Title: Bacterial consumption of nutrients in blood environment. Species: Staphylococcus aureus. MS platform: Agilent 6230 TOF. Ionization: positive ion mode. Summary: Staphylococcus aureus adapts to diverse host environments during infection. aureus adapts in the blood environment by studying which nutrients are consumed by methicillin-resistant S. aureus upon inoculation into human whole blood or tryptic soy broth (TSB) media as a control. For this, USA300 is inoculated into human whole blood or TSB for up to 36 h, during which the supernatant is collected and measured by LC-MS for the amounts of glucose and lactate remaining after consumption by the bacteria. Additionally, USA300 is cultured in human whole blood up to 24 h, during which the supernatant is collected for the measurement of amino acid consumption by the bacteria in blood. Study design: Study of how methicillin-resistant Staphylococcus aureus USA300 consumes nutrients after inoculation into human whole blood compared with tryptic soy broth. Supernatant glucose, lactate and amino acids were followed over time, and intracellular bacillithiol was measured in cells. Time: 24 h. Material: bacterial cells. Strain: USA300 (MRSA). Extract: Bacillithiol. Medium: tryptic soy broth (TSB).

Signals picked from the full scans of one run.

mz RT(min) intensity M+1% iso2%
144.104 12.33 1.8e5 9 -
399.235 12.33 8.3e4 18 9
208.185 12.39 2.2e5 15 -
226.098 12.46 6.3e4 16 -
131.056 12.48 8.9e4 - -
128.068 12.48 8.3e4 - -
136.567 12.48 6.3e4 - -
107.044 12.49 6.8e5 - -
78.023 12.49 5.8e5 2 -
127.558 12.49 5.7e5 - -
148.073 12.49 5.2e5 4 2
156.581 12.49 4.7e5 18 -
136.066 12.49 4.2e5 3 -
259.091 12.49 3.9e5 13 -
119.050 12.49 3.4e5 - -
98.536 12.49 3.4e5 - -
139.564 12.49 2.9e5 - -
201.048 12.49 2.8e5 9 -
242.076 12.49 1.9e5 - -
165.090 12.49 1.8e5 18 -
143.003 12.49 1.4e5 5 -
110.541 12.49 1.1e5 - -
63.005 12.49 1.0e5 - -
69.515 12.49 1.0e5 - -
90.029 12.49 8.8e4 - -
148.576 12.49 8.4e4 7 5
184.032 12.49 5.7e4 - -
225.060 12.49 5.6e4 - -
107.545 12.51 8.2e4 - -
217.160 12.61 5.6e5 12 -
203.144 12.64 1.7e5 12 -
174.163 12.64 1.4e5 10 -
144.151 12.64 1.2e5 - -
256.208 12.66 1.1e5 18 -
103.123 12.66 6.0e4 - -
188.180 12.69 2.9e6 11 1
210.162 12.69 5.5e4 - -
331.241 12.74 7.4e4 20 -
283.077 12.74 6.4e4 11 -
229.208 12.76 3.5e5 15 -
158.167 12.79 2.8e5 - -
159.116 12.81 5.6e4 17 -
256.208 12.84 8.0e4 - -
127.123 12.86 5.8e4 - -
146.167 12.88 9.0e6 9 -
73.587 12.88 4.0e5 - -
72.081 12.88 2.8e5 - -
156.152 12.88 2.5e5 10 -
129.139 12.88 1.5e5 - -
102.607 12.88 1.2e5 - -
65.073 12.88 5.9e4 - -
112.112 12.88 5.4e4 - -
94.100 12.89 2.4e5 - -
170.168 12.91 2.7e5 12 -
160.183 12.91 1.6e5 - -
199.196 12.91 6.4e4 17 -
187.196 12.93 1.6e6 12 -
259.219 12.98 6.2e4 - -
245.239 12.99 1.5e5 16 -
203.227 13.01 1.3e5 13 -
202.196 13.06 1.7e5 - -
205.066 14.96 7.3e4 - -
136.066 15.64 2.2e5 - -
119.050 15.64 1.6e5 - -
107.044 15.66 3.5e5 - -
127.558 15.66 2.7e5 - -
78.023 15.66 2.7e5 - -
98.536 15.66 1.6e5 - -
242.077 15.66 7.7e4 - -
148.073 15.67 2.5e5 - -
156.580 15.67 2.5e5 - -
259.091 15.67 1.6e5 14 -
139.564 15.67 1.4e5 - -
201.048 15.67 1.1e5 - -
119.567 15.67 6.4e4 - -
199.034 15.76 1.1e5 - -
158.005 15.76 8.0e4 - -
175.022 15.76 7.6e4 - -
221.066 15.84 9.9e4 - -
